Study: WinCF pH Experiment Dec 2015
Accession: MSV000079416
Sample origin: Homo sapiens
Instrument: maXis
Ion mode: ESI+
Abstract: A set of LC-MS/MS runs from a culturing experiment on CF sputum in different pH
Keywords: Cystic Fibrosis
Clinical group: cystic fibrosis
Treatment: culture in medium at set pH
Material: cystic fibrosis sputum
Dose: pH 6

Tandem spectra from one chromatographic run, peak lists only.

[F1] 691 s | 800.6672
ProductMz	Abund
138.121	1.000
137.127	0.915
136.106	0.494
140.102	0.231
184.098	0.191
138.083	0.172
136.127	0.160
139.110	0.144
137.091	0.138
140.133	0.138

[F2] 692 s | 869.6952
ProductMz	Abund
207.152	1.000
208.139	0.342
209.135	0.336
208.149	0.227
205.136	0.198
166.121	0.154
204.179	0.153
165.137	0.149
206.164	0.101
685.537	0.097

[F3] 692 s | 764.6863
ProductMz	Abund
102.142	1.000
184.099	0.966
97.090	0.553
101.086	0.504
102.081	0.484
185.103	0.449
663.548	0.390
664.557	0.346
101.127	0.296
607.481	0.275

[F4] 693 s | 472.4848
ProductMz	Abund
472.484	1.000
469.544	0.203
470.376	0.161
341.322	0.148
340.319	0.122
223.096	0.099
429.303	0.098
358.321	0.094
470.310	0.087
124.081	0.084

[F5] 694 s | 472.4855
ProductMz	Abund
472.486	1.000
469.544	0.301
298.311	0.242
429.330	0.178
340.319	0.164
341.325	0.126
470.551	0.105
135.003	0.099
429.367	0.099
243.196	0.097

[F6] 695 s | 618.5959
ProductMz	Abund
618.592	1.000
616.570	0.262
615.537	0.190
228.224	0.177
270.278	0.171
435.444	0.171
173.137	0.168
333.283	0.163
555.570	0.163
483.399	0.160

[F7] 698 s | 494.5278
ProductMz	Abund
494.530	1.000
492.548	0.282
282.319	0.025
111.115	0.024
242.248	0.023
242.279	0.021
451.493	0.021
312.327	0.020
240.269	0.018
492.287	0.018

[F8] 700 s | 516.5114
ProductMz	Abund
514.535	1.000
513.574	0.156
153.166	0.123
264.266	0.081
324.308	0.077
329.109	0.077
514.322	0.077
495.554	0.074
261.217	0.072
283.323	0.072

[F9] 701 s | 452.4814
ProductMz	Abund
452.480	1.000
284.291	0.935
226.246	0.594
436.488	0.424
242.242	0.365
252.269	0.362
253.274	0.325
111.118	0.319
267.289	0.313
285.293	0.303

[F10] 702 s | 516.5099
ProductMz	Abund
514.533	1.000
513.562	0.146
516.514	0.099
118.091	0.093
254.240	0.093
258.280	0.086
288.313	0.084
282.279	0.082
275.239	0.081
132.102	0.080

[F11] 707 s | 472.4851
ProductMz	Abund
472.486	1.000
470.376	0.150
470.312	0.056
469.543	0.049
469.323	0.046
425.335	0.039
255.282	0.035
243.108	0.033
322.181	0.033
105.068	0.033

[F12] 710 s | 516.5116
ProductMz	Abund
514.534	1.000
516.512	0.320
254.242	0.234
513.571	0.204
513.744	0.151
270.312	0.140
282.277	0.136
123.123	0.127
490.792	0.124
240.272	0.118

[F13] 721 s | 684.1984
ProductMz	Abund
359.023	1.000
429.083	0.616
355.066	0.605
341.016	0.419
356.062	0.322
239.089	0.319
221.079	0.279
225.046	0.273
207.031	0.247
615.491	0.236

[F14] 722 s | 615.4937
ProductMz	Abund
615.498	1.000
124.087	0.240
613.574	0.209
613.645	0.207
135.121	0.171
165.092	0.157
613.475	0.157
226.956	0.141
125.079	0.138
557.362	0.126

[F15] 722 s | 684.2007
ProductMz	Abund
429.089	1.000
355.066	0.963
221.084	0.823
615.495	0.795
430.088	0.687
341.018	0.604
239.091	0.576
356.069	0.442
359.025	0.433
431.079	0.424

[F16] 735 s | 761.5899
ProductMz	Abund
184.071	1.000
759.604	0.129
185.076	0.107
759.660	0.090
759.697	0.085
494.562	0.081
761.585	0.072
480.553	0.055
495.565	0.049
758.569	0.047

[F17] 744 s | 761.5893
ProductMz	Abund
184.071	1.000
759.683	0.147
494.567	0.112
185.076	0.109
759.589	0.100
759.645	0.086
495.564	0.052
482.523	0.050
699.657	0.050
641.520	0.049

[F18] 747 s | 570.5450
ProductMz	Abund
311.292	1.000
264.264	0.580
265.268	0.417
567.567	0.417
312.291	0.356
282.276	0.291
452.479	0.286
568.569	0.283
124.092	0.247
109.065	0.217

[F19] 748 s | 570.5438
ProductMz	Abund
311.290	1.000
264.266	0.449
265.269	0.440
452.475	0.362
312.295	0.304
266.271	0.302
283.312	0.251
453.484	0.245
567.563	0.240
283.288	0.226

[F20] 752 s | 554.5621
ProductMz	Abund
554.566	1.000
282.312	0.669
552.604	0.447
254.282	0.407
551.626	0.240
506.564	0.212
534.556	0.200
268.298	0.187
494.565	0.185
507.571	0.175

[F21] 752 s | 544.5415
ProductMz	Abund
542.558	1.000
541.555	0.604
264.263	0.288
249.281	0.144
269.307	0.141
272.304	0.129
184.978	0.122
496.426	0.122
112.071	0.120
162.094	0.120

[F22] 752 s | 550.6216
ProductMz	Abund
550.616	1.000
282.311	0.557
264.263	0.535
268.292	0.374
254.281	0.329
492.550	0.319
548.579	0.285
506.569	0.237
494.556	0.220
548.621	0.198

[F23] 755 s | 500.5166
ProductMz	Abund
497.572	1.000
500.518	0.563
498.576	0.298
291.154	0.118
287.306	0.110
113.060	0.081
283.307	0.072
130.162	0.059
207.092	0.057
221.143	0.057

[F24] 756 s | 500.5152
ProductMz	Abund
497.571	1.000
500.512	0.512
498.572	0.279
315.227	0.073
136.048	0.063
259.067	0.059
158.968	0.057
498.326	0.057
434.173	0.057
259.278	0.056

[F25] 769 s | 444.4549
ProductMz	Abund
444.454	1.000
149.086	0.122
196.113	0.121
213.065	0.102
245.112	0.094
247.120	0.093
161.091	0.087
347.147	0.085
388.165	0.085
203.186	0.083

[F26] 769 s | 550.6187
ProductMz	Abund
550.626	1.000
282.314	0.616
254.281	0.543
494.563	0.476
506.564	0.216
264.266	0.204
547.484	0.195
269.301	0.190
268.299	0.181
520.579	0.144

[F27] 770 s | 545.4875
ProductMz	Abund
545.488	1.000
543.558	0.147
542.560	0.107
432.311	0.036
248.252	0.033
209.013	0.032
209.107	0.031
205.088	0.030
207.120	0.030
526.527	0.030

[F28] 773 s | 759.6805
ProductMz	Abund
184.071	1.000
494.561	0.187
759.682	0.118
185.073	0.105
757.675	0.048
690.622	0.046
689.620	0.046
186.076	0.043
146.985	0.042
623.650	0.040

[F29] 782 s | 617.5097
ProductMz	Abund
617.509	1.000
612.189	0.121
220.957	0.106
149.098	0.096
366.145	0.096
615.516	0.089
309.323	0.085
573.457	0.085
242.888	0.082
247.193	0.082

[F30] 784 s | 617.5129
ProductMz	Abund
617.511	1.000
126.076	0.131
468.524	0.125
615.563	0.125
614.585	0.118
481.252	0.116
264.262	0.109
443.270	0.109
153.139	0.107
334.309	0.107

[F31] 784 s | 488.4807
ProductMz	Abund
486.500	1.000
488.486	0.164
419.245	0.146
243.066	0.115
153.116	0.113
186.124	0.113
199.149	0.109
179.174	0.107
151.106	0.105
290.322	0.105

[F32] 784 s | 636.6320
ProductMz	Abund
264.266	1.000
339.289	0.287
282.277	0.247
265.264	0.221
494.565	0.209
252.264	0.189
603.535	0.187
618.624	0.185
633.623	0.169
248.238	0.158

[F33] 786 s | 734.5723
ProductMz	Abund
184.072	1.000
617.510	0.177
494.562	0.153
434.379	0.071
185.078	0.071
732.640	0.070
732.837	0.070
400.841	0.068
731.651	0.066
495.565	0.060

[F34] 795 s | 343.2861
ProductMz	Abund
240.229	1.000
184.075	0.231
341.270	0.217
241.233	0.166
264.269	0.160
286.310	0.151
107.087	0.140
211.125	0.140
243.087	0.140
341.359	0.137

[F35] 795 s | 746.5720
ProductMz	Abund
184.071	1.000
605.546	0.209
603.534	0.118
606.554	0.093
185.070	0.070
186.072	0.047
339.287	0.045
602.558	0.045
604.539	0.035
146.985	0.031

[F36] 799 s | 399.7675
ProductMz	Abund
339.216	1.000
337.202	0.973
184.072	0.804
319.191	0.563
295.192	0.491
321.208	0.487
332.213	0.299
331.214	0.295
379.747	0.290
338.208	0.286

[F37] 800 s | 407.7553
ProductMz	Abund
335.164	1.000
313.202	0.558
264.266	0.473
184.071	0.449
355.189	0.409
333.152	0.355
337.177	0.309
296.198	0.260
331.210	0.260
330.039	0.249

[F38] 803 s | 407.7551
ProductMz	Abund
184.071	1.000
335.164	0.920
337.190	0.907
313.202	0.874
355.191	0.766
331.210	0.729
264.264	0.584
333.148	0.551
356.185	0.533
332.214	0.486

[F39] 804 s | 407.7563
ProductMz	Abund
184.071	1.000
335.165	0.959
313.203	0.808
355.188	0.584
163.012	0.507
338.184	0.470
125.000	0.448
295.191	0.429
331.212	0.429
303.223	0.402

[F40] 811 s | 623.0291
ProductMz	Abund
623.034	1.000
486.546	0.866
370.897	0.763
444.177	0.742
397.967	0.681
541.024	0.670
295.307	0.640
421.298	0.619
309.117	0.598
454.459	0.577

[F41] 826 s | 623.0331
ProductMz	Abund
623.030	1.000
539.999	0.529
395.967	0.314
256.260	0.285
258.042	0.281
552.927	0.252
517.043	0.248
374.878	0.244
400.916	0.240
426.964	0.240
